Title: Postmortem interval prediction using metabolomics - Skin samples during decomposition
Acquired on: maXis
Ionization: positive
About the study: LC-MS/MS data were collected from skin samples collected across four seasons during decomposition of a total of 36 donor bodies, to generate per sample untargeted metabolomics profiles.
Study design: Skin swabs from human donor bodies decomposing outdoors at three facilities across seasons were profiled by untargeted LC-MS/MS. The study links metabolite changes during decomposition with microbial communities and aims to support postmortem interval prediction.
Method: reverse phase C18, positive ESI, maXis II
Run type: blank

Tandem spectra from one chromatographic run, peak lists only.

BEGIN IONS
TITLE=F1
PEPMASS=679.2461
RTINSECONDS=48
260.7211 2
337.0501 6
337.1004 47
338.1054 11
365.1335 100
366.1379 21
367.1411 4
END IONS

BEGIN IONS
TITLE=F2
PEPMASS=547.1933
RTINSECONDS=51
233.0789 12
234.0879 4
337.1022 100
338.1061 20
339.1187 3
END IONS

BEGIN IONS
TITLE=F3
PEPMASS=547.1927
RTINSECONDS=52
233.0452 2
233.0762 12
234.0789 3
337.1031 100
338.1059 17
339.1074 3
END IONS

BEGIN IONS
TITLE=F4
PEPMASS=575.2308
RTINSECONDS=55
233.0817 26
239.2220 7
261.1076 43
337.1005 76
338.0985 20
365.0889 18
365.1343 100
366.1333 16
366.1847 7
407.1400 7
END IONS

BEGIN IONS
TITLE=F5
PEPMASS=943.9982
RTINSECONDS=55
205.0111 9
266.2503 11
464.0096 7
514.7274 9
522.7028 11
526.1499 8
549.0500 7
615.2995 8
677.8875 7
943.9927 100
END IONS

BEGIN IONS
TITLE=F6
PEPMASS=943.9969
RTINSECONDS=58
257.9519 100
260.9739 78
337.0763 90
408.0426 82
495.1002 78
507.9161 75
523.6816 84
581.1729 84
657.9285 98
940.9414 80
END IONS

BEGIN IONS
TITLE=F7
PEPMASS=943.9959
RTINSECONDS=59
337.1091 13
375.2765 11
395.4639 5
440.4203 3
479.6949 5
565.9655 9
637.3016 4
940.4935 6
943.9998 100
END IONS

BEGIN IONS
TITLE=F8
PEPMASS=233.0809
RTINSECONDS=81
170.1886 51
179.1353 100
207.2595 31
END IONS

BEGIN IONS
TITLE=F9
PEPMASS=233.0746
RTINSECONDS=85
210.3701 4
233.0735 100
END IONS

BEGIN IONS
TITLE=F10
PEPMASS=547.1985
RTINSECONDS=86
233.0273 4
233.0823 13
234.0791 6
289.8586 4
313.1856 4
337.1024 100
337.7440 3
338.0625 9
338.1060 34
339.1058 3
END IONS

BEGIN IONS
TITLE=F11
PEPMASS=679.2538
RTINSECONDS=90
337.0974 40
338.1069 9
365.0398 6
365.1322 100
366.0786 3
366.1364 11
367.1104 2
END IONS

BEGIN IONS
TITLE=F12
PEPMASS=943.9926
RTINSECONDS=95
294.1781 8
330.9430 6
337.1121 8
441.0512 7
489.2514 16
509.9884 10
609.3012 7
663.3734 9
740.9311 8
943.9970 100
END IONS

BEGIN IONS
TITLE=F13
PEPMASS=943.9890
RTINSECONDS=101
247.7226 5
293.8412 3
430.8265 9
435.8010 12
561.0467 6
724.8991 5
729.1250 7
832.9881 10
880.0024 6
944.0018 100
END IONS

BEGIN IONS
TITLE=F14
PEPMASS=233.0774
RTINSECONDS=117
99.2419 4
233.0783 100
END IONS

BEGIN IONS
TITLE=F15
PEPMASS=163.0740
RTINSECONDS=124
105.0307 15
163.0751 100
END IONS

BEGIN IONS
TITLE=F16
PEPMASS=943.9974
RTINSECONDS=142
90.9826 12
234.9537 3
299.0463 4
319.2016 8
532.4772 16
565.8707 11
609.3317 12
663.3272 9
943.9868 100
END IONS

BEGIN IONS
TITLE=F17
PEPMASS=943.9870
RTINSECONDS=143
274.9766 17
347.9918 9
410.8412 11
450.9255 12
452.8751 9
593.9515 15
657.9590 19
679.9490 15
936.7815 16
943.9745 100
END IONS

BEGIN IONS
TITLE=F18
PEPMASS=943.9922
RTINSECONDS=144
503.2449 10
531.0187 7
601.0804 18
601.2171 15
615.1364 13
664.3336 8
883.2299 11
902.0373 9
924.4011 16
943.9912 100
END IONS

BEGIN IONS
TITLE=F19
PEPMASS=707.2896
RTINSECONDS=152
261.1024 5
280.8611 5
337.0813 8
337.1269 5
365.0612 10
365.1385 100
366.1430 19
367.1445 7
409.0851 6
410.0579 5
END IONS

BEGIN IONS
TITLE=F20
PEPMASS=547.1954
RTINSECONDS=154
233.0695 11
234.0880 4
261.0715 2
335.0475 3
336.9654 3
337.1021 100
338.1016 30
339.0802 3
514.3415 2
END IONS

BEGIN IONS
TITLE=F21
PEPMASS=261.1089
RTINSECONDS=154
177.1625 100
201.9229 74
END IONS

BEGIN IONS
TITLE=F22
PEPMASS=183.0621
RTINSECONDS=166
95.0427 18
98.9766 14
140.9596 14
164.0133 6
165.0927 14
169.0184 19
177.9810 10
183.0643 100
END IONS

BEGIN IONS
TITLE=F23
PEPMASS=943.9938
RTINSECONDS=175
116.9153 26
338.1054 28
343.9859 26
494.9986 90
507.9068 75
625.2947 50
635.3328 43
663.3084 100
769.9437 46
888.0013 54
END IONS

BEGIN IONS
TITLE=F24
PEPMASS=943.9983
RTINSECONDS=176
247.9329 96
319.8954 100
327.0094 80
342.9185 62
365.1249 100
379.9488 96
599.2776 72
700.7789 58
843.0783 62
902.0164 54
END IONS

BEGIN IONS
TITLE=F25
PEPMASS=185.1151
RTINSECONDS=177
85.0182 64
97.0660 65
111.0571 64
150.0632 96
163.0881 100
163.1526 21
167.0669 68
179.0009 100
END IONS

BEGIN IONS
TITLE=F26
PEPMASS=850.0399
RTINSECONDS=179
322.9275 25
337.0757 24
440.9205 25
449.9559 17
570.9921 18
675.9712 27
807.7792 19
807.9934 100
808.9836 20
850.0491 21
END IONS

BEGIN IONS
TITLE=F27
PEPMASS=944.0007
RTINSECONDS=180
338.1133 7
365.1303 11
420.6524 13
507.0748 10
530.9684 7
534.0176 11
616.2594 6
635.3169 7
638.9130 11
944.0024 100
END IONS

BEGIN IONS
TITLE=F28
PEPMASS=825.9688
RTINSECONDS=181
263.9091 23
337.1161 18
365.1409 19
451.9102 18
469.8842 19
470.9101 22
583.9150 19
617.3016 20
822.0281 17
825.9811 100
END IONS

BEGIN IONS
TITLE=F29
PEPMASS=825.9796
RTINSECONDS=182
179.0029 15
227.9093 18
233.9253 13
245.8806 16
465.0247 15
469.9320 13
525.1994 14
581.9596 14
733.0865 12
825.9713 100
END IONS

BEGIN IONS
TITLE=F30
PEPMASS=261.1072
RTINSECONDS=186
216.0752 7
218.7816 8
243.1610 8
254.0405 3
261.1046 100
END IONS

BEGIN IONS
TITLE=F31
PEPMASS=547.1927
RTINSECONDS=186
233.0754 15
337.0149 4
337.1020 100
338.1068 18
339.1149 6
END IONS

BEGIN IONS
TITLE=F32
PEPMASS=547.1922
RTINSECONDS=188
105.0358 2
113.9642 2
233.0781 17
234.0746 2
337.1023 100
338.1051 21
339.1058 4
END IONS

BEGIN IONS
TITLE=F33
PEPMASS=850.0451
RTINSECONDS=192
247.9395 23
339.9398 17
340.9287 21
563.9715 20
675.9972 22
807.8662 26
807.9161 26
808.0038 100
808.9608 22
850.0442 35
END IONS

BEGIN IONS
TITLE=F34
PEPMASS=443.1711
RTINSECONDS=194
143.1005 12
149.0632 13
161.0236 12
187.0987 12
233.0172 13
233.0785 100
234.0877 8
315.1214 11
321.2128 12
337.0823 13
END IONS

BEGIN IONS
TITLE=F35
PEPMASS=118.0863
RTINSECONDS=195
117.8433 10
118.0868 100
118.1374 19
END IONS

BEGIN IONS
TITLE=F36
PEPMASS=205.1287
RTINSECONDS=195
105.0332 12
178.0964 8
178.1237 21
178.9997 7
180.9990 6
205.1273 100
END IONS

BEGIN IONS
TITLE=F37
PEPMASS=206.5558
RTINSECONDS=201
84.9598 29
102.9648 17
104.9988 16
105.0334 100
133.0934 21
160.9917 37
164.9890 19
171.9927 28
177.1536 12
196.0551 24
END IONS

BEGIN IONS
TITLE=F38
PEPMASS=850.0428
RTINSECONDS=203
337.1036 33
365.0918 22
399.0141 22
434.9990 20
460.9655 21
529.0438 23
676.0163 32
807.9382 47
807.9991 100
850.0468 66
END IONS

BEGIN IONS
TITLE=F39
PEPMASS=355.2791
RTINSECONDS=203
160.9896 18
233.0767 17
286.1680 16
303.1764 16
330.0168 9
331.1570 13
349.2542 10
355.2790 100
END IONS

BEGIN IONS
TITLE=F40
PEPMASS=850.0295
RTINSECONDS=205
248.9952 19
337.1010 22
391.9374 21
523.9652 20
694.2114 26
807.9131 22
807.9708 100
808.0114 85
808.8389 28
808.9936 29
END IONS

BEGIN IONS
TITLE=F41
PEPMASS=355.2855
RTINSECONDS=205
151.9742 100
222.0374 86
225.1127 97
248.9853 93
267.9167 41
285.0464 75
312.0327 66
END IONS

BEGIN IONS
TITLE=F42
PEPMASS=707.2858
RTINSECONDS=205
337.0950 5
337.1175 4
338.1023 10
365.0366 4
365.1358 100
366.1319 29
367.1482 4
407.0534 6
409.0312 4
409.0590 6
END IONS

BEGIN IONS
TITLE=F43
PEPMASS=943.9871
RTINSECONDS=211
301.8441 12
387.2094 11
441.9528 12
518.0337 13
595.0878 11
629.0068 11
638.3081 13
664.2906 13
904.0159 14
944.0005 100
END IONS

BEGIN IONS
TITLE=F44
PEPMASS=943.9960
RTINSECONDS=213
185.9519 88
302.2043 78
337.0786 82
359.0484 70
397.0208 86
417.1002 99
420.9036 84
513.0394 100
635.2245 68
785.2062 73
END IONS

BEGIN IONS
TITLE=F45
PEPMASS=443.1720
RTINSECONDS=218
168.0992 8
233.0211 11
233.0709 100
234.0719 25
243.0666 9
249.0318 8
359.2279 9
359.2514 9
403.0121 11
427.3549 8
END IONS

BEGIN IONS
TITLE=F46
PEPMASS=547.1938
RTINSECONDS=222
209.0454 2
233.0775 19
234.0887 3
336.9761 2
336.9998 2
337.0345 10
337.1050 100
338.1086 29
339.1244 4
END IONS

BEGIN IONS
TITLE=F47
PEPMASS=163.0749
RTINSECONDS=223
105.0289 100
106.0370 39
107.0737 42
END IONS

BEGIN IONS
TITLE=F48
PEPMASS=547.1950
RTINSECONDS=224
233.0787 21
234.0833 4
337.0240 5
337.1049 100
338.1049 22
339.1130 4
END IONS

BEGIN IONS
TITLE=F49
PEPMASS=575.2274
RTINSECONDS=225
233.0734 7
261.1100 30
337.0425 5
337.1057 81
338.0951 9
365.0576 7
365.1319 100
366.0923 7
366.1384 22
383.1249 5
END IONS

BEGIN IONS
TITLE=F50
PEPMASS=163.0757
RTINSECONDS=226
100.9895 17
105.0348 32
163.0734 100
END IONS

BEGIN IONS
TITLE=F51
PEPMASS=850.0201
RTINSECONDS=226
241.9665 19
319.9136 21
399.1241 21
543.9550 21
544.2382 21
563.9612 35
675.9630 30
807.9333 20
808.0060 100
808.9987 33
END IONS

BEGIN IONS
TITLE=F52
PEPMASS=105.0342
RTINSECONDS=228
104.9948 11
105.0325 100
END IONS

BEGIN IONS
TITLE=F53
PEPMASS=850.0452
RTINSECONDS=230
211.0601 17
289.0613 25
337.0709 17
563.9705 17
636.3105 28
675.8149 22
677.9647 17
807.7250 21
808.0002 100
808.9705 19
END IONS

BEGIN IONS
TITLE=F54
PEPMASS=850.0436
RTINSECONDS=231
245.9305 17
248.9225 17
296.9390 23
351.9099 19
451.9639 19
471.9533 25
558.1982 22
669.2166 20
676.0107 18
807.9847 100
END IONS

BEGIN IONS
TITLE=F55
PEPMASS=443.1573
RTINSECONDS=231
120.0716 15
128.0549 14
163.0609 12
233.0334 16
233.0795 100
237.0970 12
316.0431 10
321.2252 13
342.2472 11
358.2621 17
END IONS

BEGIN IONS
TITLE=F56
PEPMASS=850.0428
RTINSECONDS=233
163.1036 10
220.9803 9
247.9374 12
334.9358 9
655.9725 13
676.0074 12
807.9196 15
807.9988 100
809.0106 16
850.0551 33
END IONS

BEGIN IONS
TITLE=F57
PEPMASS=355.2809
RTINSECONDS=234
157.0844 100
171.1372 80
189.0188 36
353.2566 64
END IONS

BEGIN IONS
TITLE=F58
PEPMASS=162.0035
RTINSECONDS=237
105.0329 100
148.5624 31
END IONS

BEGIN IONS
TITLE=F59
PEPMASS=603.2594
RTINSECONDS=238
233.0443 16
261.1140 27
337.0682 14
337.1027 24
365.1229 100
366.1506 33
400.0818 14
409.0591 16
416.1116 14
455.0190 13
END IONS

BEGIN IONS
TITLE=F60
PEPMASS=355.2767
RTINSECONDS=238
160.9727 17
193.0756 20
215.0293 16
233.0636 19
236.0831 12
310.0399 15
332.1615 15
353.0862 18
353.2580 26
355.2768 100
END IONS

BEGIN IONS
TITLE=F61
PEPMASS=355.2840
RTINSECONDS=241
222.0601 78
353.1616 100
353.2527 55
END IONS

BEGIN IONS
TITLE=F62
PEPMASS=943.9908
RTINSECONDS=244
99.0386 100
285.9398 96
357.0026 53
411.1044 47
466.0614 61
583.9516 67
628.9569 55
633.3126 49
657.9691 53
669.0765 48
END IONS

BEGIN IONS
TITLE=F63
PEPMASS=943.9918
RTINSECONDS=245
209.1313 24
337.1004 11
365.1318 25
434.1089 15
608.1298 9
631.0529 12
645.1034 11
645.9777 18
805.3651 13
943.9821 100
END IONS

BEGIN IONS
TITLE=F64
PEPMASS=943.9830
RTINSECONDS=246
328.9456 8
545.9520 9
569.1574 10
601.9329 13
614.9769 8
630.6852 8
665.0007 9
722.2101 7
848.0161 8
943.9934 100
END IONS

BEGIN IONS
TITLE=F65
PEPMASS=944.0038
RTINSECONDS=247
249.1364 12
255.9323 14
285.0185 13
319.1693 17
321.8898 11
417.0063 12
431.1060 15
643.9281 19
848.3346 14
943.9912 100
END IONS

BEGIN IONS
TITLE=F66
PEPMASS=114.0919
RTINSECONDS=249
86.0439 18
114.0934 100
END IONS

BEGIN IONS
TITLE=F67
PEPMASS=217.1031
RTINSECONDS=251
105.0342 100
106.0374 18
121.0441 4
160.9815 21
160.9999 13
161.9801 13
178.9985 20
197.0169 19
215.0130 30
END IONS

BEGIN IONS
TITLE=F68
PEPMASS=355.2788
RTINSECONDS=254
179.0027 13
213.1093 13
222.0458 20
240.0340 13
254.1271 17
285.0641 29
313.0441 15
314.2800 20
353.1442 18
355.2791 100
END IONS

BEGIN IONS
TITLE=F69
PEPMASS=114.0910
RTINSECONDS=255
113.9508 20
114.0523 4
114.0947 100
END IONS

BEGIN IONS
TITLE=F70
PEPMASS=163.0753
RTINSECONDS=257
105.0343 42
163.0741 100
END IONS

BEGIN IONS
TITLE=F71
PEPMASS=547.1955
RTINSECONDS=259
233.0789 12
337.1037 100
338.1089 17
339.1096 3
END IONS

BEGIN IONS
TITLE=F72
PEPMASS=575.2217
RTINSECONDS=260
233.0798 15
243.0915 8
261.1059 19
262.1169 7
337.1060 77
338.0466 8
338.1071 20
365.0506 11
365.1302 100
366.1383 24
END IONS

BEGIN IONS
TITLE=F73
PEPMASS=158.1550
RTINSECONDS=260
102.0897 5
158.1535 100
END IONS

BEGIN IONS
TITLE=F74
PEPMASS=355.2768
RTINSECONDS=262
160.9876 24
263.2436 11
273.1891 16
285.1646 14
302.1058 11
321.2048 11
326.0993 9
351.2154 5
353.1059 12
355.2770 100
END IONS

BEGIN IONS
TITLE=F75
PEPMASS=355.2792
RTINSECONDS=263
106.0331 84
183.1043 43
197.0760 61
225.0481 58
283.0283 33
288.9054 45
295.1787 36
313.0575 100
319.1073 34
353.2548 35
END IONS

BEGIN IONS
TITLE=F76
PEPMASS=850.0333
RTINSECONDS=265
305.0274 20
337.0869 22
536.9688 21
563.9777 31
675.8820 23
690.2446 19
768.1719 24
808.0089 100
808.9956 48
850.0375 36
END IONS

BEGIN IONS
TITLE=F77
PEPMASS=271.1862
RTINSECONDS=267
120.8478 7
149.0547 21
149.1391 9
211.2054 17
228.9502 22
233.0206 27
237.1466 30
247.0832 5
248.9849 16
271.1849 100
END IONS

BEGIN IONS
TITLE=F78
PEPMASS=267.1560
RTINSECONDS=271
81.0735 11
95.0892 11
167.0959 6
257.2480 12
267.1550 100
END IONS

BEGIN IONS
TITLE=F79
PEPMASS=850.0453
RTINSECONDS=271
215.9574 21
225.9019 23
241.9511 28
268.0021 25
364.8567 26
412.8874 23
684.3378 29
807.9946 100
809.0211 19
850.0441 88
END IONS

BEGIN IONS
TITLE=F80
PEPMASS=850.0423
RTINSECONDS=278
301.0870 9
319.9215 9
337.1183 12
365.1339 11
643.4423 9
675.9901 15
676.7263 11
789.9884 10
808.0015 100
810.0025 14
END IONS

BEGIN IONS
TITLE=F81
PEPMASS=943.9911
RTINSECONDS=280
263.1459 11
324.9045 11
337.0991 12
367.2141 10
390.9966 14
443.1628 10
495.8662 10
511.1388 10
584.1548 12
944.0025 100
END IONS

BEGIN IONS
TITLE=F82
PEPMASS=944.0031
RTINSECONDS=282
105.0653 17
337.0580 16
337.1048 26
364.9969 16
548.0460 16
620.5186 23
661.9218 20
662.2346 17
811.4940 16
943.9960 100
END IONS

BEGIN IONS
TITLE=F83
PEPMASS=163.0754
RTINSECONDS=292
105.0353 100
END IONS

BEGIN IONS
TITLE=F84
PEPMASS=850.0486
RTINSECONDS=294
91.0539 22
125.9810 22
228.9062 22
230.9224 20
261.1120 19
337.1160 25
568.9550 19
807.9547 59
808.0083 100
809.0008 21
END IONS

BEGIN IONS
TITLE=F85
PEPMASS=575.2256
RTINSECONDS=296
233.0733 16
261.0918 16
261.1107 29
262.1183 10
337.0263 8
337.1008 78
338.1050 18
365.0775 9
365.1317 100
366.1347 23
END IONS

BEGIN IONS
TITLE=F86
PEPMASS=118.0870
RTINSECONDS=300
118.0389 12
118.0590 19
118.0891 100
END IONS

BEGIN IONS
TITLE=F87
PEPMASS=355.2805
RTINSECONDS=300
105.0365 33
217.0553 9
233.0807 17
234.0728 15
257.0028 11
303.1244 3
337.1968 7
353.0876 19
355.2807 100
END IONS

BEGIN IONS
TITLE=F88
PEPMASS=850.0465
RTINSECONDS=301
166.0254 14
193.1262 15
267.0593 18
321.1658 14
321.9352 17
445.2239 15
543.9338 18
675.9321 16
808.0078 100
808.9987 21
END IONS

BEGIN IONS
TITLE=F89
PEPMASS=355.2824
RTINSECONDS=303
149.0626 15
163.0679 14
167.0498 19
220.8965 29
239.0358 11
295.0324 13
313.2970 20
332.1691 14
353.2581 15
355.2851 100
END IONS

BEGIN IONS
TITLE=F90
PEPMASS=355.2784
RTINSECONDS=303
196.9971 35
222.0522 100
292.9617 61
311.0580 60
330.1460 15
331.0611 43
331.2701 48
331.3017 92
END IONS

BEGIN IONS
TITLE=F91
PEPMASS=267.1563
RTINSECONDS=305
80.9515 100
123.0825 90
145.0197 83
242.1013 45
249.1679 19
END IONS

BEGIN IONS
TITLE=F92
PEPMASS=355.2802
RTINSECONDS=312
140.0830 36
219.0297 78
222.0448 64
265.1714 94
313.0462 100
317.1988 88
331.2122 74
END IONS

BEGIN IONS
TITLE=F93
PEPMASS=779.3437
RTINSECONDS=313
247.0378 18
365.1102 15
373.0635 14
406.1538 12
437.1265 26
437.1736 100
438.2059 46
439.2019 15
525.1782 15
693.9711 25
END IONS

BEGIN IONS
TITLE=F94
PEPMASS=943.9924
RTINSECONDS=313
264.9712 21
405.0059 14
565.9348 18
570.9038 14
599.2006 19
624.9916 17
627.0800 14
719.0713 19
787.3134 24
943.9926 100
END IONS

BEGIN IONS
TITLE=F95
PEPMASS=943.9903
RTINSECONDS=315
274.9562 11
337.0892 16
365.1394 19
449.1500 12
500.8764 12
647.2491 18
671.0507 12
730.0981 18
788.9438 12
943.9947 100
END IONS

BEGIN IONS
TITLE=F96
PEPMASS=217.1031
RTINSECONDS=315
104.9716 31
105.0019 14
105.0325 100
160.9895 67
179.0012 30
195.0509 25
197.0074 37
199.1024 23
215.0241 36
217.1059 61
END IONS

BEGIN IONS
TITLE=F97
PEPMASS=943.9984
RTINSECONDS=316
229.0537 15
328.2327 16
337.1071 29
365.1534 21
413.0443 13
627.2270 23
839.0450 17
896.9401 13
941.3667 13
943.9944 100
END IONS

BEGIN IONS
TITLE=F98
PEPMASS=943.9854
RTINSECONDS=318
267.0401 13
345.2030 11
410.9487 11
433.9220 11
457.1577 12
540.0792 14
569.3012 11
664.3538 13
738.0685 12
943.9989 100
END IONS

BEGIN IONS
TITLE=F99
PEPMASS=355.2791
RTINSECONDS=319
160.9917 17
307.9440 13
313.2794 16
319.0128 20
331.2108 10
331.2540 8
333.1705 8
336.1795 14
353.3211 16
355.2815 100
END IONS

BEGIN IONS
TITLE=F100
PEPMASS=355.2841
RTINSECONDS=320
105.0194 23
115.0637 14
133.0698 13
157.0774 15
308.0038 14
313.0448 16
326.0258 14
331.3036 29
353.2541 18
355.2841 100
END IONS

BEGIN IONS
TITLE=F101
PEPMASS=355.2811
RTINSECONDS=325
105.0310 75
149.0371 77
149.0657 78
163.0733 100
181.0746 74
267.0600 56
295.0846 51
313.2870 68
323.1029 100
353.2520 74
END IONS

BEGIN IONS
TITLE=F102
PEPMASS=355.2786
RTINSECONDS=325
215.0135 18
227.0625 17
279.2269 17
303.1907 16
314.9807 13
331.2214 17
331.2964 17
332.2117 18
337.2228 17
355.2778 100
END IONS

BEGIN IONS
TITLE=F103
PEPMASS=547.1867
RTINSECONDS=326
233.0796 16
267.0304 2
336.9872 3
337.1010 100
337.9984 2
338.0957 18
339.1152 6
END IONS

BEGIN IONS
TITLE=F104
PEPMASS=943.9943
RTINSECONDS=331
177.0932 28
217.9704 30
287.8921 20
317.0252 25
337.1008 50
405.0496 22
460.1823 23
633.2700 30
757.0745 23
943.9958 100
END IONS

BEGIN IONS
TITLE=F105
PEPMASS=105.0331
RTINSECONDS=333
105.0133 11
105.0335 100
END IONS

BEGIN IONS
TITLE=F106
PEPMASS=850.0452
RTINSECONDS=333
181.0895 16
337.1077 22
402.1218 22
413.0149 17
591.1743 15
675.9907 15
808.0129 100
808.9791 25
811.9555 20
850.0444 47
END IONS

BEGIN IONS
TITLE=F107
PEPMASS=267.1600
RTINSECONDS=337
95.0893 68
105.0279 78
207.1060 57
215.0235 59
231.0781 51
243.0956 88
244.9180 100
249.0532 35
265.1520 57
265.2386 55
END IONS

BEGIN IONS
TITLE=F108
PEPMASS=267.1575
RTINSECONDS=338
205.1927 93
231.1413 88
248.1663 100
249.1628 79
265.2440 69
END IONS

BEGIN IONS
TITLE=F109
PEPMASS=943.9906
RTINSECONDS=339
366.1302 17
416.9261 17
509.8549 14
551.2413 16
555.8726 18
850.1371 14
878.9195 17
903.1157 14
941.2558 14
943.9990 100
END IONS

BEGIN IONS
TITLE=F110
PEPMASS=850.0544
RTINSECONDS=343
237.9488 23
257.2610 21
284.9805 23
676.0014 23
807.8564 23
807.9052 35
807.9944 100
808.9971 39
809.0390 37
850.0633 22
END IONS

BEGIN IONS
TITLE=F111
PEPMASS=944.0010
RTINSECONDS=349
267.0505 10
287.1627 10
337.0255 7
337.0748 7
341.1754 15
347.0509 8
401.0670 8
612.9180 6
629.0079 8
943.9951 100
END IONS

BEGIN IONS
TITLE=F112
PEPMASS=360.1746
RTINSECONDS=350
105.0281 4
121.0321 12
160.9955 8
163.0751 100
164.0705 10
219.0221 5
231.1335 5
339.2259 4
357.2139 13
358.2697 10
END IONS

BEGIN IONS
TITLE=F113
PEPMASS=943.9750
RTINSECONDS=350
304.8890 10
306.9915 13
337.0972 19
338.0999 15
433.0501 11
435.0371 11
469.8613 12
591.1910 19
672.9028 14
943.9800 100
END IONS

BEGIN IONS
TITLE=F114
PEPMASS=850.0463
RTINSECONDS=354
173.1334 17
179.0828 26
341.9061 19
544.9518 20
675.9868 18
693.9886 23
708.2943 19
808.0049 100
808.9988 30
850.0443 21
END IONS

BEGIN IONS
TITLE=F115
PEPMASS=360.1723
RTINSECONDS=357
163.0404 24
163.0729 100
174.0419 17
241.0922 12
303.0370 11
307.6759 6
321.1663 17
342.4235 8
346.1879 16
358.2626 15
END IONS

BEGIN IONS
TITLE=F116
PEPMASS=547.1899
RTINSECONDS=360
233.0432 5
233.0810 20
235.1452 3
261.1086 3
335.1729 3
337.0721 33
337.1039 100
338.0503 5
338.1107 30
404.0927 3
END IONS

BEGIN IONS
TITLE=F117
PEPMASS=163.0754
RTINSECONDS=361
105.0324 20
163.0751 100
END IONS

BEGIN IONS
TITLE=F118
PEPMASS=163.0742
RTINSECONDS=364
105.0374 7
135.0446 10
163.0734 100
END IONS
